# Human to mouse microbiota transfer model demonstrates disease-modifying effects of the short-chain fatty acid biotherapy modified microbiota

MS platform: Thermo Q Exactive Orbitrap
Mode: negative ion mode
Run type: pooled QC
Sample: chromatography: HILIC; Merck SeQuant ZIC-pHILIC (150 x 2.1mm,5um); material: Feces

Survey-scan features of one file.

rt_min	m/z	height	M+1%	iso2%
16.75	236.9878	5.3e4	-	-
16.75	144.9816	4.8e4	-	-
16.75	96.9856	4.7e4	-	-
16.77	192.9195	3.3e5	-	-
16.77	166.9749	1.0e5	-	-
16.77	500.8057	8.1e4	-	-
16.77	289.1153	6.6e4	-	-
16.77	346.2170	6.4e4	-	-
16.77	223.7981	6.1e4	-	-
16.78	260.8924	2.0e5	-	-
16.78	396.8543	6.2e4	-	-
16.78	418.8364	4.6e4	-	-
16.80	396.8154	1.0e5	-	-
16.80	402.8316	5.1e4	-	-
16.81	96.9813	2.1e5	-	-
16.81	418.7984	9.5e4	-	-
16.81	96.9842	4.5e4	-	-
16.83	538.7563	5.4e4	-	-
16.84	98.9666	3.1e5	-	-
16.84	240.8897	7.1e4	-	-
16.84	239.1014	6.0e4	-	-
16.84	245.1253	5.9e4	-	-
16.86	345.2138	3.5e5	-	-
16.86	560.7384	6.8e4	-	-
16.86	187.0975	5.5e4	-	-
16.88	278.8906	8.4e4	-	-
16.88	316.8485	8.1e4	-	-
16.88	380.8507	6.7e4	-	-
16.89	276.8665	6.2e4	-	-
16.91	118.0508	4.4e4	-	-
16.92	382.8210	6.8e4	-	-
16.94	145.0616	5.4e4	-	-
16.97	362.0505	8.9e4	-	-
16.97	300.8855	7.7e4	-	-
16.97	263.4752	6.8e4	-	-
16.97	349.0539	5.8e4	-	-
16.97	488.7843	4.7e4	-	-
16.97	94.9697	4.5e4	-	-
16.99	98.9667	3.1e5	-	-
16.99	527.9570	1.2e5	26	-
17.00	275.0885	1.4e5	-	-
17.00	505.9879	1.1e5	-	-
17.02	425.0801	1.0e5	-	-
17.07	224.9158	2.3e5	-	-
17.08	96.9615	1.9e5	-	-
17.08	440.1321	8.1e4	-	-
17.10	219.5626	5.3e4	-	-
17.10	242.9138	4.9e4	-	-
17.10	259.1299	4.5e4	-	-
17.11	372.1409	1.6e5	-	-
17.11	96.9770	1.5e5	-	-
17.11	281.0045	6.3e4	-	-
17.13	356.9993	1.0e5	-	-
17.13	160.9619	7.6e4	-	-
17.13	378.9817	5.4e4	-	-
17.15	264.9092	8.8e4	-	-
17.16	96.9612	1.9e5	-	-
17.16	282.9066	7.9e4	-	-
17.19	303.0833	9.7e4	-	-
17.23	96.9733	7.8e4	-	-
17.24	402.9943	6.4e4	-	-
17.29	239.1401	4.6e4	-	-
17.31	515.3273	3.5e5	-	-
17.31	740.4941	2.9e5	-	-
17.31	261.0730	7.1e4	-	-
17.31	272.0888	4.5e4	-	-
17.32	96.9771	1.4e5	-	-
17.34	208.9347	9.7e4	-	-
17.34	230.9934	8.0e4	-	-
17.34	655.1060	7.5e4	-	-
17.35	633.1253	2.5e5	26	14
17.35	235.9534	1.4e5	-	-
17.35	294.9951	4.9e4	-	-
17.37	115.0036	2.1e5	-	-
17.37	535.2895	1.3e5	-	-
17.37	741.4964	1.2e5	25	-
17.37	158.0092	8.3e4	-	-
17.37	114.0195	7.3e4	-	-
17.37	714.4755	7.1e4	-	-
17.37	531.2544	6.9e4	-	-
17.37	490.3058	6.4e4	-	-
17.37	360.0486	6.3e4	-	-
17.37	715.4715	5.5e4	-	-
17.37	537.2874	5.4e4	-	-
17.37	210.9315	5.2e4	-	-
17.37	232.9245	4.9e4	-	-
17.37	168.5294	4.4e4	-	-
17.39	197.0178	2.9e5	-	-
17.39	88.0402	1.4e5	-	-
17.39	154.0120	1.1e5	-	-
17.39	361.0886	7.3e4	-	-
17.39	237.0104	7.0e4	-	-
17.39	263.0385	5.7e4	-	-
17.39	175.0611	5.7e4	-	-
17.39	175.0516	5.0e4	-	-
17.40	98.9667	2.8e5	-	-
17.42	215.0326	2.1e5	-	-
17.42	649.0930	7.1e4	-	-
17.42	201.0382	6.3e4	-	-
17.42	536.2926	4.6e4	-	-
